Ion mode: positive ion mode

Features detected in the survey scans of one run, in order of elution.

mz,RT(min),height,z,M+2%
689.640,17.34,6.6e1,-,-
448.375,17.34,8.6e1,-,-
693.483,17.34,8.4e1,-,-
751.507,17.34,7.7e1,-,-
737.557,17.34,7.1e1,-,-
673.625,17.34,6.3e1,-,-
694.478,17.34,6.2e1,-,-
688.189,17.34,5.4e1,-,-
505.430,17.35,1.4e2,-,-
581.564,17.35,1.3e2,-,-
273.165,17.35,1.2e2,-,-
513.407,17.35,1.2e2,-,-
645.586,17.35,1.0e2,-,-
429.307,17.35,1.0e2,-,-
682.581,17.35,9.5e1,-,-
540.420,17.35,9.0e1,-,-
394.329,17.35,8.8e1,-,-
716.538,17.35,7.4e1,-,-
426.391,17.35,6.7e1,-,-
527.528,17.35,5.8e1,-,-
547.476,17.36,1.3e2,-,-
516.435,17.36,1.2e2,-,-
477.399,17.36,1.2e2,-,-
467.414,17.36,1.2e2,-,-
611.617,17.36,9.2e1,-,-
423.344,17.36,8.6e1,-,-
763.505,17.36,8.5e1,-,-
612.152,17.36,8.1e1,-,-
393.307,17.36,7.9e1,-,-
727.602,17.36,7.4e1,-,-
918.682,17.36,6.4e1,-,-
953.649,17.36,6.3e1,-,-
382.325,17.36,5.0e1,-,-
432.348,17.36,4.7e1,-,-
1000.262,17.36,4.4e1,-,-
511.481,17.37,1.3e2,-,-
686.625,17.37,1.2e2,1,-
379.299,17.37,1.1e2,-,-
408.348,17.37,1.0e2,-,-
668.570,17.37,9.8e1,-,-
568.449,17.37,8.2e1,-,-
406.327,17.37,6.2e1,-,-
472.368,17.37,5.0e1,-,-
536.154,17.37,4.7e1,-,-
500.504,17.37,3.6e1,-,-
896.712,17.37,3.4e1,-,-
641.542,17.38,1.0e2,-,-
688.517,17.38,9.4e1,-,-
397.333,17.38,8.7e1,-,-
740.622,17.38,8.4e1,-,-
716.681,17.38,6.3e1,-,-
542.540,17.38,5.4e1,-,-
613.514,17.39,1.2e2,-,-
663.635,17.39,8.8e1,-,-
426.398,17.39,7.7e1,-,-
745.569,17.39,6.5e1,-,-
367.309,17.39,5.1e1,-,-
291.252,17.39,5.0e1,-,-
617.548,17.39,1.3e2,-,-
512.400,17.39,1.3e2,-,-
335.275,17.39,1.2e2,-,-
437.374,17.39,9.7e1,-,-
391.277,17.39,9.2e1,-,-
313.231,17.39,8.0e1,-,-
411.353,17.39,7.9e1,-,-
435.355,17.39,7.6e1,-,-
744.575,17.39,6.4e1,-,-
513.507,17.39,6.0e1,-,-
672.496,17.39,5.9e1,-,-
649.611,17.40,1.2e2,-,-
623.604,17.40,1.2e2,-,-
610.503,17.40,9.7e1,-,-
611.500,17.40,8.7e1,-,-
425.365,17.40,8.3e1,-,-
639.522,17.40,8.2e1,-,-
652.548,17.40,7.7e1,-,-
431.322,17.40,5.6e1,-,-
866.613,17.40,5.3e1,-,-
427.387,17.40,5.0e1,-,-
556.573,17.40,4.5e1,-,-
497.466,17.41,1.2e2,-,-
645.578,17.41,1.1e2,-,-
712.610,17.41,1.1e2,-,-
704.670,17.41,1.1e2,-,-
625.520,17.41,9.3e1,-,-
702.667,17.41,9.1e1,-,-
554.450,17.41,8.7e1,-,-
830.625,17.41,7.0e1,-,-
697.589,17.41,6.8e1,-,-
909.647,17.41,5.7e1,-,-
195.121,17.41,3.5e1,-,-
547.486,17.42,1.2e2,-,-
658.608,17.42,1.2e2,-,-
467.418,17.42,1.1e2,-,-
821.570,17.42,1.0e2,-,-
629.544,17.42,1.0e2,-,-
865.594,17.42,8.9e1,-,-
716.527,17.42,6.4e1,-,-
471.355,17.42,6.1e1,-,-
790.576,17.42,6.1e1,-,-
530.448,17.43,1.3e2,-,-
584.478,17.43,1.3e2,-,-
557.459,17.43,1.3e2,-,-
626.532,17.43,1.0e2,-,-
788.610,17.43,6.2e1,-,-
368.312,17.43,4.9e1,-,-
458.350,17.43,3.9e1,-,-
601.512,17.44,1.3e2,-,-
505.427,17.44,1.3e2,-,-
682.608,17.44,1.1e2,-,-
460.371,17.44,8.1e1,-,-
514.515,17.44,5.2e1,-,-
611.177,17.44,4.0e1,-,-
469.400,17.45,1.3e2,-,-
777.544,17.45,1.2e2,-,-
742.614,17.45,1.2e2,-,-
678.664,17.45,1.1e2,-,-
659.502,17.45,1.0e2,-,-
515.414,17.45,9.9e1,-,-
393.309,17.45,8.6e1,-,-
718.687,17.45,7.9e1,-,-
489.319,17.45,6.0e1,-,-
457.342,17.45,4.3e1,-,-
597.588,17.45,8.7e1,-,-
409.347,17.45,8.6e1,-,-
583.464,17.45,8.3e1,-,-
426.389,17.45,8.1e1,-,-
747.546,17.45,7.4e1,-,-
456.437,17.45,6.8e1,-,-
412.374,17.45,6.4e1,-,-
473.366,17.46,1.2e2,-,-
733.532,17.46,1.2e2,-,-
394.334,17.46,7.8e1,-,-
717.670,17.46,5.1e1,-,-
553.529,17.47,1.4e2,-,-
545.460,17.47,1.2e2,-,-
668.584,17.47,1.1e2,-,-
631.574,17.47,1.0e2,-,-
705.488,17.47,8.1e1,-,-
556.561,17.47,7.4e1,-,-
691.653,17.47,6.0e1,-,-
381.315,17.47,6.0e1,-,-
726.621,17.48,8.9e1,-,-
832.213,17.48,7.6e1,1,-
690.659,17.49,1.2e2,-,-
689.502,17.49,1.1e2,-,-
597.469,17.49,1.0e2,-,-
502.420,17.49,9.9e1,-,-
600.440,17.49,7.8e1,-,-
472.371,17.49,5.6e1,-,-
215.125,17.49,4.6e1,-,-
409.341,17.50,8.2e1,-,-
555.445,17.50,8.1e1,-,-
417.304,17.50,7.5e1,-,-
716.691,17.50,6.8e1,-,-
689.641,17.50,6.2e1,-,-
539.409,17.50,6.2e1,-,-
705.682,17.50,5.4e1,-,-
703.666,17.50,5.4e1,-,-
525.399,17.50,4.5e1,-,-
587.490,17.50,1.3e2,-,-
543.437,17.50,1.2e2,-,-
453.399,17.50,1.2e2,-,-
450.397,17.50,1.0e2,-,-
467.411,17.50,9.3e1,-,-
554.442,17.50,6.9e1,-,-
725.607,17.50,6.7e1,-,-
610.174,17.50,5.7e1,-,-
985.597,17.50,3.7e1,-,-
517.425,17.51,1.3e2,-,-
661.611,17.51,1.1e2,-,-
645.479,17.51,9.3e1,-,-
675.496,17.51,6.3e1,-,-
431.320,17.51,6.2e1,-,-
434.363,17.51,6.2e1,-,-
533.350,17.51,6.1e1,-,-
398.354,17.51,5.9e1,-,-
338.333,17.51,5.7e1,-,-
760.563,17.51,5.3e1,-,-
528.537,17.51,4.7e1,-,-
498.386,17.52,1.4e2,-,-
441.360,17.52,1.3e2,-,-
658.609,17.52,1.3e2,-,-
559.467,17.52,1.3e2,-,-
487.379,17.52,1.1e2,-,-
729.583,17.52,9.1e1,-,-
379.296,17.52,9.0e1,-,-
747.563,17.52,6.7e1,-,-
392.307,17.52,5.5e1,-,-
368.306,17.52,5.5e1,-,-
610.503,17.53,1.2e2,-,-
541.428,17.53,8.5e1,-,-
645.592,17.53,8.4e1,-,-
425.368,17.53,8.3e1,-,-
659.501,17.53,7.3e1,-,-
744.564,17.53,6.2e1,-,-
704.526,17.53,6.1e1,-,-
788.587,17.53,5.4e1,1,-
500.502,17.53,4.4e1,-,-
382.338,17.53,4.2e1,-,-
600.530,17.54,1.3e2,-,-
669.564,17.54,9.1e1,-,-
746.548,17.54,8.6e1,-,-
703.527,17.54,7.7e1,-,-
575.504,17.55,1.3e2,-,-
598.507,17.55,1.3e2,-,-
515.421,17.55,1.0e2,-,-
514.417,17.55,9.2e1,-,-
486.384,17.55,6.9e1,-,-
718.697,17.55,6.5e1,-,-
442.425,17.55,5.9e1,-,-
412.378,17.55,5.8e1,-,-
834.214,17.55,5.8e1,-,-
457.332,17.55,5.7e1,-,-
727.622,17.55,5.6e1,-,-
432.344,17.55,4.0e1,-,-
908.237,17.55,3.9e1,-,-
906.219,17.55,3.5e1,-,-
517.435,17.56,1.2e2,-,-
583.578,17.56,8.9e1,-,-
448.380,17.56,8.5e1,-,-
541.544,17.56,6.9e1,-,-
411.350,17.56,6.9e1,-,-
424.368,17.56,1.4e2,-,-
617.548,17.56,1.3e2,-,-
603.535,17.56,1.2e2,-,-
629.539,17.56,1.2e2,-,-
623.614,17.56,1.1e2,-,-
425.361,17.56,9.9e1,-,-
397.338,17.56,9.4e1,-,-
421.345,17.56,9.0e1,-,-
677.651,17.56,8.0e1,-,-
470.458,17.56,7.7e1,-,-
527.525,17.56,6.2e1,-,-
464.408,17.57,1.4e2,-,-
631.559,17.57,1.4e2,-,-
476.404,17.57,1.3e2,-,-
599.503,17.57,1.2e2,-,-
649.613,17.57,1.2e2,-,-
657.560,17.57,9.8e1,-,-
616.452,17.57,7.6e1,-,-
745.588,17.57,7.2e1,-,-
512.408,17.58,1.1e2,-,-
527.425,17.58,9.8e1,-,-
617.450,17.58,7.4e1,-,-
352.302,17.58,4.4e1,-,-
685.194,17.58,4.2e1,-,-
441.360,17.59,1.4e2,-,-
519.448,17.59,1.3e2,-,-
627.535,17.59,1.0e2,-,-
800.627,17.59,4.9e1,-,-
673.613,17.60,7.9e1,-,-
433.347,17.60,6.8e1,-,-
744.563,17.60,6.3e1,-,-
732.696,17.60,6.1e1,-,-
145.987,17.60,5.4e1,-,-
523.848,17.60,5.4e1,-,-
182.188,17.60,4.6e1,-,-
595.572,17.61,1.4e2,-,-
679.659,17.61,8.4e1,-,-
653.541,17.61,8.0e1,-,-
102.090,17.61,7.7e1,-,-
661.471,17.61,7.1e1,-,-
411.346,17.61,6.8e1,-,-
471.359,17.61,6.4e1,-,-
215.125,17.61,6.4e1,-,-
581.562,17.61,1.3e2,-,-
778.205,17.61,1.3e2,-,-
675.515,17.61,1.0e2,-,-
371.270,17.61,9.1e1,-,-
661.621,17.61,9.1e1,-,-
666.662,17.61,8.3e1,-,-
577.383,17.61,7.6e1,-,-
782.163,17.61,6.0e1,-,-
229.139,17.61,5.4e1,-,-
331.205,17.61,4.8e1,-,-
637.606,17.62,1.3e2,-,-
313.231,17.62,1.1e2,-,-
533.355,17.62,1.1e2,-,-
429.309,17.62,1.1e2,-,-
790.224,17.62,1.0e2,-,-
781.171,17.62,9.6e1,-,-
484.470,17.62,7.4e1,-,-
619.422,17.62,7.4e1,-,-
792.216,17.62,6.9e1,-,-
597.598,17.62,6.5e1,-,-
542.549,17.62,5.2e1,-,-
780.661,17.62,5.0e1,-,-
653.655,17.62,4.7e1,-,-
793.550,17.62,4.4e1,-,-
746.717,17.62,4.3e1,-,-
791.228,17.63,9.4e1,-,-
547.375,17.63,9.2e1,-,-
706.688,17.63,8.4e1,-,-
751.514,17.63,7.8e1,-,-
707.477,17.63,7.0e1,-,-
444.336,17.63,6.3e1,-,-
382.328,17.63,4.6e1,-,-
458.349,17.63,4.4e1,-,-
665.437,17.63,4.2e1,-,-
459.335,17.64,1.3e2,-,-
415.292,17.64,1.1e2,-,-
686.628,17.64,1.0e2,-,-
399.295,17.64,7.3e1,-,-
672.506,17.64,6.5e1,-,-
511.378,17.64,4.7e1,-,-
795.530,17.64,4.6e1,-,-
516.435,17.65,1.0e2,-,-
610.505,17.65,9.0e1,-,-
651.640,17.65,7.1e1,-,-
625.517,17.65,5.9e1,-,-
652.648,17.66,1.2e2,-,-
575.405,17.66,9.5e1,-,-
691.504,17.66,8.0e1,-,-
569.564,17.66,6.9e1,-,-
497.378,17.66,6.8e1,-,-
403.296,17.66,3.8e1,-,-
663.459,17.67,9.1e1,-,-
726.620,17.67,8.7e1,-,-
677.649,17.67,7.9e1,-,-
471.353,17.67,7.7e1,-,-
659.604,17.67,7.5e1,-,-
713.601,17.67,7.3e1,-,-
368.300,17.67,6.8e1,-,-
424.369,17.67,1.2e2,-,-
689.531,17.67,8.2e1,-,-
724.639,17.67,7.3e1,-,-
638.538,17.67,7.0e1,-,-
707.487,17.67,6.6e1,-,-
729.563,17.67,5.2e1,-,-
528.540,17.67,5.0e1,-,-
516.432,17.68,1.3e2,-,-
443.323,17.68,1.2e2,-,-
655.551,17.68,1.1e2,-,-
663.625,17.68,1.0e2,-,-
696.600,17.68,1.0e2,-,-
501.397,17.68,9.7e1,-,-
688.656,17.68,9.2e1,1,-
448.374,17.68,9.2e1,-,-
431.323,17.68,7.8e1,-,-
711.605,17.68,7.4e1,-,-
716.541,17.68,7.1e1,-,-
583.587,17.68,6.2e1,-,-
381.320,17.68,5.2e1,-,-
358.252,17.68,4.2e1,-,-
495.448,17.69,1.3e2,-,-
631.555,17.69,1.3e2,-,-
645.577,17.69,1.2e2,-,-
515.411,17.69,1.1e2,-,-
633.584,17.69,1.1e2,-,-
583.476,17.69,1.0e2,-,-
663.638,17.69,9.4e1,-,-
411.355,17.69,9.1e1,-,-
728.572,17.69,7.1e1,-,-
555.551,17.69,6.4e1,-,-
834.208,17.69,4.6e1,-,-
703.673,17.69,4.1e1,-,-
734.722,17.69,4.0e1,-,-
672.608,17.70,1.3e2,-,-
463.386,17.70,1.3e2,-,-
407.326,17.70,1.2e2,-,-
665.648,17.70,7.9e1,-,-
420.343,17.70,7.3e1,-,-
371.266,17.70,7.3e1,-,-
484.481,17.70,7.2e1,-,-
610.162,17.70,6.3e1,-,-
523.842,17.70,5.4e1,-,-
383.322,17.70,5.3e1,-,-
500.500,17.70,4.7e1,-,-
359.233,17.70,4.0e1,-,-
511.485,17.71,1.2e2,-,-
633.596,17.71,1.1e2,-,-
423.346,17.71,9.4e1,-,-
624.515,17.71,7.9e1,-,-
718.687,17.71,7.8e1,-,-
596.486,17.72,1.2e2,-,-
476.409,17.72,1.2e2,-,-
690.663,17.72,1.1e2,-,-
515.418,17.72,1.1e2,-,-
498.490,17.72,1.1e2,-,-
502.412,17.72,1.1e2,-,-
595.469,17.72,9.7e1,-,-
408.351,17.72,9.6e1,-,-
474.380,17.72,8.8e1,-,-
541.544,17.72,7.7e1,-,-
745.552,17.72,5.6e1,-,-
462.391,17.72,1.2e2,-,-
704.676,17.72,1.1e2,-,-
488.396,17.72,1.0e2,-,-
447.346,17.72,1.0e2,-,-
616.448,17.72,8.0e1,-,-
581.463,17.72,7.8e1,-,-
744.556,17.72,6.4e1,-,-
458.354,17.72,5.9e1,-,-
675.489,17.72,5.6e1,-,-
635.599,17.73,1.4e2,-,-
545.455,17.73,1.4e2,-,-
490.420,17.73,1.3e2,-,-
637.622,17.73,1.2e2,-,-
450.393,17.73,1.2e2,-,-
